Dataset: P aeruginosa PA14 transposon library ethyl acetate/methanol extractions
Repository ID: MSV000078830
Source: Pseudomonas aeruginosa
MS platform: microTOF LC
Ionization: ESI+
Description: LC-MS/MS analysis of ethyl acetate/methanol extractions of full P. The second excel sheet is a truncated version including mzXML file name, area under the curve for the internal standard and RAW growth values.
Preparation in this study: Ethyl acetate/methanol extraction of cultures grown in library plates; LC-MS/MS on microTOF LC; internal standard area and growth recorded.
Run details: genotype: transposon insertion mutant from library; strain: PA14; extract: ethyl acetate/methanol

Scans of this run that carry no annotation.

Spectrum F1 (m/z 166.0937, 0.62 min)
	77.037 50
	79.053 78
	91.055 212
	93.074 162
	95.050 298
	102.042 96
	103.056 1000
	104.058 128
	105.041 132
	108.057 44
	118.068 48
	120.083 946
	121.083 198

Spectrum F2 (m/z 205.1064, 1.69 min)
	91.056 230
	115.053 144
	117.061 248
	118.066 1000
	130.070 165
	132.082 263
	133.086 233
	142.068 180
	143.073 395
	144.081 494
	145.076 149
	146.060 785
	159.093 276
	170.059 294

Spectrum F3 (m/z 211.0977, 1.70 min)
	81.048 120
	110.074 405
	111.073 87
	153.066 107
	154.075 94
	166.057 91
	168.068 1000
	169.072 201
	182.081 133
	183.092 398
	184.093 104
	193.079 84
	196.063 482
	197.083 107

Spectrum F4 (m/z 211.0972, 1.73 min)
	82.051 69
	84.952 81
	110.078 150
	111.080 83
	148.028 74
	152.057 74
	156.076 145
	167.060 135
	168.068 1000
	169.071 204
	181.079 112
	183.091 456
	196.063 670
	197.070 373

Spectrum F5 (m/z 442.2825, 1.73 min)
	70.066 184
	111.073 48
	133.057 79
	167.085 86
	169.134 73
	185.164 183
	213.086 314
	226.127 48
	227.106 89
	230.113 1000
	231.110 42
	233.059 70
	244.133 270
	253.132 84

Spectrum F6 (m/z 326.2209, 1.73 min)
	70.069 114
	83.064 84
	101.027 120
	116.067 105
	126.035 81
	148.051 78
	159.108 60
	168.075 93
	184.168 87
	213.123 1000
	214.123 193
	215.155 57
	223.108 75
	230.084 69

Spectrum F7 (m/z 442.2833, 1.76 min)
	70.068 55
	86.097 109
	151.084 39
	173.127 73
	185.168 114
	212.099 54
	213.090 216
	214.090 59
	227.103 42
	230.116 1000
	231.114 58
	232.115 58
	233.067 60
	244.131 156

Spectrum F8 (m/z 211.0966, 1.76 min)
	72.047 40
	81.043 45
	94.047 42
	110.076 127
	151.076 39
	168.069 1000
	169.073 87
	182.084 81
	183.094 463
	184.095 40
	196.066 709
	197.068 235
	198.976 42
	201.060 41

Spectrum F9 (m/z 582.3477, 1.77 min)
	129.101 748
	167.078 144
	195.084 272
	215.143 1000
	216.147 156
	222.129 99
	240.132 475
	324.110 171
	333.157 144
	343.233 290
	351.169 220
	368.211 109
	465.250 136
	564.437 99

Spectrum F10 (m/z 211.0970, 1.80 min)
	91.054 19
	95.057 25
	110.073 29
	141.055 34
	168.068 1000
	169.070 82
	181.073 47
	182.083 29
	183.094 225
	184.096 40
	192.077 26
	193.067 18
	196.064 411
	197.065 54

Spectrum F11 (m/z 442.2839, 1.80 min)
	70.068 51
	86.096 50
	130.053 47
	147.073 62
	173.132 73
	183.147 46
	185.166 93
	186.171 50
	200.139 58
	213.088 257
	230.113 1000
	231.117 97
	233.069 100
	244.127 352

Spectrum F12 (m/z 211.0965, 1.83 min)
	83.061 69
	94.059 52
	110.071 71
	142.053 52
	155.153 62
	160.979 55
	168.068 1000
	168.141 84
	169.070 156
	169.134 59
	183.092 565
	184.094 89
	196.062 556
	197.066 244

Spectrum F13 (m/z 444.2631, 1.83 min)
	86.094 94
	130.054 50
	147.078 139
	160.114 35
	173.128 154
	185.164 57
	197.128 78
	199.082 34
	213.091 76
	227.106 159
	230.111 371
	231.113 40
	244.130 1000
	245.136 71

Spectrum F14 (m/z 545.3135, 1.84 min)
	119.080 215
	169.135 247
	195.075 306
	199.111 306
	203.101 226
	215.140 1000
	230.112 991
	231.115 273
	235.089 144
	242.179 129
	270.106 132
	314.124 141
	316.187 329
	331.157 462

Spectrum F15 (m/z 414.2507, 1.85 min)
	70.065 100
	86.093 188
	129.101 111
	130.052 145
	143.121 254
	147.078 632
	171.139 103
	213.129 379
	214.137 100
	229.156 88
	239.202 105
	244.128 1000
	245.132 288
	286.160 111

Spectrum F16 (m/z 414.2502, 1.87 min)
	70.066 133
	86.099 153
	130.052 177
	143.119 95
	147.075 193
	153.103 47
	156.075 38
	171.116 41
	198.124 46
	213.124 196
	226.117 67
	227.103 119
	244.129 1000
	245.136 121

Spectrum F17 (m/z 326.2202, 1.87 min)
	70.065 155
	71.066 82
	98.059 189
	116.073 89
	138.110 95
	162.064 79
	176.110 66
	180.073 66
	190.035 118
	213.123 1000
	214.132 134
	215.154 66
	229.154 97
	292.132 100

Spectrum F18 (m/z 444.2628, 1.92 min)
	86.096 106
	103.126 100
	147.077 391
	150.059 106
	171.113 106
	173.135 156
	207.124 126
	214.130 103
	215.135 171
	227.103 279
	230.116 138
	231.098 571
	244.130 1000
	260.075 100

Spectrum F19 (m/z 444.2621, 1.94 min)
	130.052 163
	147.078 540
	159.076 118
	167.085 173
	173.130 592
	195.068 121
	213.117 187
	215.145 121
	227.106 208
	231.103 183
	244.131 1000
	245.132 142
	248.103 128
	362.174 114

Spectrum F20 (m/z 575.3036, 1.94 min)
	102.054 154
	120.083 266
	217.133 580
	226.124 283
	227.096 143
	234.111 276
	244.127 136
	245.132 372
	246.129 133
	251.151 140
	314.141 252
	331.158 737
	428.214 1000
	429.209 560

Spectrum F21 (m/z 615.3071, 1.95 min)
	129.095 105
	150.058 144
	181.100 100
	195.107 61
	205.100 70
	209.090 177
	222.128 73
	240.132 261
	244.117 70
	247.113 1000
	248.112 119
	286.139 69
	369.173 236
	466.240 80

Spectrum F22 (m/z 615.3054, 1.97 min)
	129.102 96
	150.058 67
	181.095 45
	209.095 106
	222.127 68
	240.135 155
	247.111 1000
	248.113 120
	249.110 51
	258.113 42
	286.145 38
	351.169 89
	369.177 146
	376.156 42

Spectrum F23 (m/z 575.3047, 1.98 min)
	101.071 122
	120.082 113
	198.125 108
	217.133 394
	218.133 96
	226.118 185
	245.124 195
	247.114 139
	258.095 108
	331.161 293
	341.175 106
	373.167 131
	428.209 1000
	429.211 99

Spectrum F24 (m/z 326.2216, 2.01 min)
	69.081 64
	70.066 107
	86.096 119
	98.062 75
	116.071 138
	141.100 47
	183.151 158
	192.053 48
	211.149 116
	213.125 1000
	214.140 70
	215.144 70
	226.117 94
	229.152 143

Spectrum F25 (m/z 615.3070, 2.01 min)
	129.101 202
	181.096 118
	195.108 86
	222.120 68
	229.153 137
	247.111 1000
	248.122 112
	249.102 86
	258.100 74
	351.159 134
	352.160 103
	369.170 148
	386.160 63
	466.211 145

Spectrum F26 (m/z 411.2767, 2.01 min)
	70.067 45
	116.076 112
	171.153 180
	185.052 43
	195.095 46
	213.126 1000
	214.127 124
	227.115 46
	231.121 48
	255.093 49
	266.186 51
	354.092 49
	385.201 60
	386.139 49

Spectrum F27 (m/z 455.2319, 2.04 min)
	70.067 67
	84.047 99
	102.054 121
	138.126 62
	167.083 183
	183.144 90
	191.083 67
	195.084 92
	211.149 222
	215.142 1000
	216.143 183
	224.093 65
	245.122 97
	273.125 77

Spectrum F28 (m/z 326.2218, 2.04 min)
	70.066 187
	70.996 48
	84.084 46
	86.096 79
	116.071 318
	117.076 73
	140.095 46
	146.034 87
	185.164 48
	208.107 57
	213.123 1000
	214.129 97
	222.064 51
	229.150 65

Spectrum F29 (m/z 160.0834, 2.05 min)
	65.093 440
	77.037 319
	95.051 923
	97.056 352
	105.070 418
	115.058 319
	117.063 813
	118.073 264
	120.051 418
	130.068 1000
	132.081 319
	142.064 418

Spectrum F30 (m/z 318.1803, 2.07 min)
	84.085 133
	120.080 170
	147.117 306
	153.103 340
	158.067 156
	163.084 138
	176.073 159
	181.095 287
	226.163 200
	227.120 777
	244.169 464
	255.117 244
	282.152 216
	300.171 1000

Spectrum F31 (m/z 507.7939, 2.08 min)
	110.078 170
	182.095 164
	191.085 167
	199.107 179
	217.121 1000
	237.118 271
	266.126 282
	314.176 841
	345.171 164
	346.157 271
	363.177 329
	473.219 208
	474.206 354
	491.248 164

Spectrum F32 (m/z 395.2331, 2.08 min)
	110.073 764
	155.091 535
	181.101 202
	203.096 240
	217.126 407
	221.104 267
	231.100 178
	235.122 213
	245.118 194
	248.119 190
	249.098 593
	266.124 1000
	300.150 194
	347.039 198

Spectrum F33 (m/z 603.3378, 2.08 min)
	70.070 41
	136.080 50
	147.078 119
	169.132 102
	197.130 200
	227.102 66
	233.130 131
	244.131 1000
	245.132 141
	261.126 44
	342.185 26
	360.193 37
	407.191 69
	504.252 51

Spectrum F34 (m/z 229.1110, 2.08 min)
	108.051 101
	117.056 115
	125.073 534
	138.111 115
	153.091 121
	154.059 85
	156.067 74
	158.000 71
	167.109 74
	181.097 1000
	182.098 156
	183.062 71
	212.061 96
	214.024 77

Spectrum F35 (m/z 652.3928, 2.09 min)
	183.158 53
	208.111 113
	209.092 98
	211.142 60
	217.118 289
	276.169 177
	296.159 49
	314.173 1000
	315.174 94
	322.178 107
	339.205 220
	427.256 49
	436.256 49
	634.352 154

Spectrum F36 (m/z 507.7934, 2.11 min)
	110.072 270
	191.082 279
	208.110 248
	217.120 1000
	235.118 209
	249.102 293
	266.125 550
	300.143 195
	314.171 992
	328.176 214
	345.169 346
	346.152 274
	363.177 357
	474.217 515

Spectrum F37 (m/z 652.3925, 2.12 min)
	181.097 62
	208.111 110
	209.094 55
	217.118 352
	226.119 67
	276.172 61
	314.172 1000
	315.173 133
	321.192 126
	322.179 137
	339.206 151
	340.203 58
	427.260 74
	634.355 133

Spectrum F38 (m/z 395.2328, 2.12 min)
	110.072 723
	115.092 133
	120.089 187
	148.088 125
	155.091 1000
	208.108 152
	217.120 352
	231.093 133
	235.119 155
	248.111 163
	249.094 579
	266.129 522
	322.179 128
	328.150 133

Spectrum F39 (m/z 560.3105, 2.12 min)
	169.107 51
	185.097 48
	199.110 62
	203.104 340
	217.118 1000
	218.121 244
	231.098 889
	232.099 90
	233.100 46
	235.090 42
	245.113 110
	312.193 49
	330.206 53
	344.177 45

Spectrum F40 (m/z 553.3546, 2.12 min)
	116.072 85
	147.079 89
	167.080 64
	169.137 59
	183.150 352
	201.124 85
	211.147 328
	212.108 124
	213.118 63
	227.097 65
	244.130 1000
	245.132 76
	310.208 75
	343.194 79

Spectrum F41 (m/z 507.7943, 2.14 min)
	110.072 283
	155.093 177
	208.111 189
	217.118 1000
	237.119 196
	266.127 338
	314.172 561
	328.174 172
	328.689 163
	345.163 341
	346.147 237
	363.177 306
	474.215 221
	491.235 143

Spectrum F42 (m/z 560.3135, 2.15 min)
	86.097 26
	102.055 23
	140.069 30
	168.064 41
	199.106 36
	203.103 283
	204.097 27
	217.119 1000
	218.120 114
	231.098 490
	232.102 31
	245.115 52
	330.204 23
	344.176 35

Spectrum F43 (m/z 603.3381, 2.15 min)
	136.077 59
	147.076 101
	169.137 203
	197.126 121
	227.103 108
	233.128 145
	244.130 1000
	245.130 106
	261.124 111
	326.167 44
	360.192 55
	407.188 102
	457.241 43
	504.246 82

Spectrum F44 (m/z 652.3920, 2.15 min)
	195.113 95
	208.110 81
	211.142 73
	217.118 245
	226.115 104
	276.164 56
	314.172 1000
	315.170 92
	321.193 112
	322.179 135
	339.203 197
	427.248 67
	436.258 51
	634.360 110

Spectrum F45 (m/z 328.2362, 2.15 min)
	70.068 243
	101.110 67
	181.098 93
	183.149 342
	208.106 137
	209.103 67
	213.124 72
	215.137 438
	229.155 1000
	230.155 74
	239.064 67
	276.172 159
	321.199 107
	322.178 72

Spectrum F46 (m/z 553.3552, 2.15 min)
	147.080 115
	169.129 39
	183.153 66
	197.130 41
	201.129 28
	211.145 136
	212.104 93
	213.100 33
	227.109 38
	244.130 1000
	245.131 69
	310.212 54
	327.167 96
	343.194 59

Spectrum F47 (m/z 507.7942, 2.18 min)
	110.074 228
	181.098 137
	191.083 217
	208.110 123
	217.120 1000
	235.120 180
	266.126 411
	314.174 464
	315.177 188
	345.162 166
	346.154 245
	363.178 261
	474.209 281
	491.236 131

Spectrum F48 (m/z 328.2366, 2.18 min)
	70.068 208
	139.057 71
	169.140 76
	181.031 75
	183.145 130
	197.130 132
	213.120 78
	215.140 1000
	216.142 98
	229.155 790
	230.157 189
	276.170 101
	321.191 80
	322.185 128

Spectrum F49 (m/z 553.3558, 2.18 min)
	86.100 18
	147.077 121
	169.136 34
	183.150 137
	184.153 28
	211.145 273
	227.099 57
	229.149 53
	244.130 1000
	245.132 120
	246.136 22
	292.205 18
	310.213 39
	440.249 36

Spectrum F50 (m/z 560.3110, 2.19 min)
	133.057 82
	155.087 87
	169.098 186
	199.113 123
	203.099 214
	211.144 89
	217.117 833
	218.122 104
	231.099 1000
	245.117 614
	246.122 106
	316.159 113
	353.685 87
	494.571 111

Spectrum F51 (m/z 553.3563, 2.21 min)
	70.067 30
	130.051 26
	147.076 150
	169.135 37
	183.150 180
	184.150 25
	197.127 26
	211.145 276
	212.144 32
	227.102 55
	244.131 1000
	245.133 121
	310.213 43
	343.203 39

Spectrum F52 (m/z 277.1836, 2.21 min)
	70.068 258
	84.046 371
	86.098 176
	87.097 113
	115.091 283
	130.048 154
	137.074 126
	147.077 324
	169.135 437
	183.150 1000
	197.122 162
	211.144 599
	227.102 217
	264.200 159

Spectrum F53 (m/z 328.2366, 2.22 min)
	70.066 70
	71.077 42
	86.097 62
	172.038 73
	178.087 37
	183.152 156
	199.104 56
	213.122 53
	214.137 34
	215.139 1000
	216.144 105
	229.155 301
	230.162 73
	322.186 104

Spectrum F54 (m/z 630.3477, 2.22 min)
	129.105 50
	147.079 110
	217.132 31
	222.122 38
	227.114 28
	240.131 62
	244.132 1000
	245.140 106
	359.202 39
	369.196 25
	373.175 25
	387.205 26
	391.202 159
	484.255 27

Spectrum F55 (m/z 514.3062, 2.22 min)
	155.080 373
	169.135 221
	187.072 221
	197.130 230
	243.136 438
	244.132 140
	256.132 350
	261.142 150
	284.130 835
	318.168 164
	355.197 156
	383.191 156
	415.219 1000
	416.224 180

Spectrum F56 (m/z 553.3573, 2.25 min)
	70.067 22
	130.052 32
	147.078 157
	169.134 29
	183.150 146
	197.129 29
	211.145 294
	227.105 56
	244.132 1000
	245.133 99
	292.203 28
	310.213 38
	343.198 25
	407.272 23

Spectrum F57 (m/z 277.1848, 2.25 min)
	70.067 623
	84.048 317
	85.045 135
	86.097 590
	98.061 218
	130.052 140
	147.082 448
	165.146 135
	169.135 868
	183.153 1000
	184.152 145
	211.143 870
	227.098 272
	244.132 270

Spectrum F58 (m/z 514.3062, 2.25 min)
	155.082 518
	169.137 300
	187.071 312
	197.129 520
	198.128 120
	229.152 125
	243.134 354
	244.140 144
	256.129 222
	284.125 1000
	285.125 232
	302.138 173
	415.219 935
	416.224 294

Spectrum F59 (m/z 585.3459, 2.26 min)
	198.126 385
	211.145 348
	226.120 1000
	229.123 171
	230.111 177
	247.141 158
	258.110 216
	355.162 353
	357.189 255
	358.162 205
	375.184 153
	455.220 127
	472.242 374
	473.239 158

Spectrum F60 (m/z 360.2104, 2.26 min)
	70.066 196
	84.078 74
	86.100 119
	116.072 171
	129.109 82
	181.097 79
	217.135 141
	229.155 1000
	230.159 183
	237.019 79
	240.150 82
	247.109 218
	254.127 77
	272.042 74

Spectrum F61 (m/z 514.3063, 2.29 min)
	155.083 545
	169.137 343
	185.097 172
	187.071 409
	229.156 294
	243.135 390
	256.130 174
	257.144 169
	261.148 243
	284.124 1000
	383.180 166
	397.209 335
	415.218 964
	416.231 174

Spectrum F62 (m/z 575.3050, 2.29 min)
	120.081 208
	216.101 89
	217.133 645
	218.140 71
	226.119 405
	234.111 141
	245.130 334
	246.129 88
	331.164 508
	332.173 96
	341.178 67
	428.212 1000
	429.215 188
	558.264 80

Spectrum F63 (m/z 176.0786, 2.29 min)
	89.041 47
	91.055 67
	93.030 48
	96.054 63
	130.065 181
	134.059 37
	140.043 52
	158.064 73
	159.069 1000
	160.077 93
	174.088 115

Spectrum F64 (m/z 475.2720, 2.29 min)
	116.075 262
	136.077 298
	169.132 354
	197.129 943
	201.124 138
	211.079 135
	217.123 121
	229.128 213
	233.130 1000
	234.123 156
	261.123 933
	262.120 351
	279.134 472
	376.190 340

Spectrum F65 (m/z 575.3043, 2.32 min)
	70.065 243
	120.082 232
	198.126 156
	216.100 277
	217.136 716
	218.142 121
	226.119 312
	245.132 326
	247.111 175
	323.174 264
	331.157 271
	428.216 1000
	429.220 273
	486.260 126

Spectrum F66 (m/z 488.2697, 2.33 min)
	86.102 92
	120.084 469
	147.079 339
	211.141 128
	217.135 682
	227.099 104
	233.121 82
	244.131 1000
	245.126 368
	246.128 106
	261.127 168
	279.135 94
	341.182 772
	342.192 87

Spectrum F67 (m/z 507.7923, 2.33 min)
	186.077 170
	213.118 226
	215.140 187
	217.119 1000
	237.113 268
	266.126 608
	272.147 336
	300.141 251
	314.174 260
	315.166 174
	329.172 217
	363.179 255
	392.169 277
	474.210 357

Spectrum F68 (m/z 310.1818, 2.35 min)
	70.067 296
	84.081 306
	104.055 266
	120.081 486
	129.102 170
	147.114 473
	170.073 106
	209.125 195
	217.131 618
	218.139 127
	226.159 134
	227.141 111
	244.164 1000
	245.160 106

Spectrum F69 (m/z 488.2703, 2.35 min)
	70.070 114
	120.082 455
	126.054 116
	147.076 282
	211.146 237
	217.136 717
	227.106 239
	229.152 95
	233.125 149
	244.131 1000
	245.130 334
	261.121 97
	341.182 560
	342.184 112

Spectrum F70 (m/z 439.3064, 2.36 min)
	70.065 178
	86.097 111
	99.063 91
	121.090 181
	180.092 91
	183.150 836
	184.152 149
	211.144 938
	229.154 538
	293.136 91
	305.152 99
	324.210 111
	325.225 105
	326.212 1000

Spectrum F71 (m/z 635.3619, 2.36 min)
	183.150 105
	197.131 86
	209.090 99
	211.143 63
	217.120 329
	218.119 84
	229.157 65
	244.130 199
	311.150 62
	314.174 1000
	315.175 113
	341.184 169
	342.189 62
	419.228 59

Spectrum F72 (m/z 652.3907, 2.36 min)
	181.101 89
	195.111 101
	199.105 93
	207.089 88
	208.109 148
	211.144 101
	217.118 245
	226.120 96
	314.176 1000
	315.172 175
	322.179 93
	339.206 144
	391.234 93
	634.361 101

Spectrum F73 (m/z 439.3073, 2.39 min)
	85.069 71
	86.096 187
	126.057 114
	127.065 73
	183.149 506
	195.119 106
	201.133 108
	211.143 510
	213.126 104
	229.154 1000
	230.158 79
	326.208 542
	327.209 71
	340.152 69

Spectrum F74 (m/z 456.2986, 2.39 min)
	115.089 232
	169.135 552
	197.130 380
	198.127 556
	226.118 536
	227.118 288
	242.153 592
	243.136 544
	245.130 272
	260.157 448
	263.140 368
	340.180 432
	357.210 1000
	360.188 280

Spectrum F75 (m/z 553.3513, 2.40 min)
	70.064 90
	167.079 83
	183.147 110
	211.146 91
	212.098 287
	213.107 81
	229.155 1000
	230.122 101
	239.142 103
	309.148 175
	325.186 141
	326.173 95
	343.198 87
	423.230 78

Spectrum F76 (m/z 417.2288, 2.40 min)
	70.065 94
	116.072 110
	120.085 130
	127.085 290
	155.080 1000
	170.040 73
	176.093 80
	188.073 73
	202.106 75
	216.123 183
	232.041 80
	243.083 78
	288.999 71
	302.150 80

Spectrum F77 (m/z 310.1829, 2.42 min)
	70.067 145
	84.081 135
	104.055 186
	120.081 210
	129.102 81
	130.088 222
	147.114 296
	189.106 50
	217.138 267
	226.152 136
	227.142 66
	244.166 1000
	245.156 98
	300.169 206

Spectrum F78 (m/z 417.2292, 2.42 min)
	116.074 88
	117.073 54
	120.082 216
	127.088 547
	128.094 117
	145.058 51
	155.084 1000
	216.127 73
	217.130 108
	229.155 52
	244.160 78
	263.132 64
	289.010 60
	391.218 54

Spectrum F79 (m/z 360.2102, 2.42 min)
	70.068 141
	104.055 123
	153.087 75
	176.077 68
	187.098 109
	201.118 82
	212.118 68
	213.127 207
	215.146 86
	217.135 130
	226.147 84
	229.157 1000
	230.166 136
	263.148 93

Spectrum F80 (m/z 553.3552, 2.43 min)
	87.055 97
	167.085 94
	183.151 86
	195.078 134
	211.146 289
	212.104 495
	213.112 91
	229.155 1000
	230.158 106
	239.143 122
	309.145 144
	325.190 207
	343.197 211
	440.254 307

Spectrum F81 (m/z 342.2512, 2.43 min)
	70.068 129
	71.066 124
	84.049 88
	86.036 115
	86.100 118
	114.096 88
	141.101 94
	179.092 76
	183.148 147
	198.099 132
	209.103 82
	226.157 106
	229.157 1000
	230.160 85

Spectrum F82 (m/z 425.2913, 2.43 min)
	70.067 102
	86.096 90
	116.074 99
	169.133 416
	170.140 116
	183.153 236
	184.151 77
	197.130 527
	211.146 1000
	212.152 74
	213.128 65
	215.143 131
	310.207 98
	312.200 87

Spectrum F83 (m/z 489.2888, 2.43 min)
	116.072 208
	136.075 443
	183.149 506
	211.144 904
	212.146 83
	233.128 1000
	234.127 141
	245.127 134
	261.125 529
	262.128 87
	263.144 163
	279.134 222
	374.214 129
	376.184 219

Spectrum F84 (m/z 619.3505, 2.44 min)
	84.090 95
	104.054 128
	120.082 132
	217.133 141
	226.156 81
	229.106 99
	244.169 1000
	245.171 88
	358.158 106
	376.173 183
	377.180 106
	391.227 163
	470.251 99
	488.285 128

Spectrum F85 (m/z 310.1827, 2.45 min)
	70.066 364
	84.086 188
	104.057 107
	120.084 264
	129.102 152
	130.088 198
	147.116 504
	217.135 515
	218.129 96
	226.154 125
	227.137 72
	244.165 1000
	245.169 177
	300.172 149

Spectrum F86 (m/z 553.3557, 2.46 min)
	183.151 116
	184.108 97
	195.081 57
	211.143 182
	212.104 325
	229.157 1000
	230.157 88
	308.159 60
	309.148 187
	325.189 254
	326.177 107
	343.196 117
	423.226 70
	440.253 244

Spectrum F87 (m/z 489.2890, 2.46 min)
	70.067 79
	116.074 165
	136.077 257
	183.151 515
	211.145 933
	233.130 1000
	234.131 87
	245.128 78
	261.124 852
	262.127 86
	263.144 147
	279.135 415
	374.209 109
	376.190 148

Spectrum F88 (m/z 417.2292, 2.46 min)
	70.067 116
	116.073 72
	120.082 312
	127.089 625
	151.092 42
	155.083 1000
	156.084 82
	181.102 45
	217.139 93
	245.129 57
	263.141 59
	274.160 45
	284.136 43
	302.156 112

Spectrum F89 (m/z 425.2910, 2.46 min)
	116.074 83
	169.134 770
	170.139 75
	183.149 353
	197.129 572
	211.146 1000
	212.155 60
	215.139 122
	226.138 48
	245.135 47
	292.199 58
	293.191 64
	307.015 60
	310.223 48

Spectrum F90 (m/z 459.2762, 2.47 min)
	70.065 154
	98.064 146
	169.138 380
	170.134 219
	175.122 107
	197.125 285
	227.107 124
	229.124 163
	245.165 100
	263.142 1000
	264.141 210
	360.195 822
	361.201 285
	422.703 102

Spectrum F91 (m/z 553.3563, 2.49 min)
	167.084 52
	183.150 115
	184.113 62
	195.077 68
	211.145 174
	212.105 308
	229.157 1000
	230.159 110
	267.137 68
	309.150 152
	325.190 199
	326.183 52
	343.197 77
	440.251 161
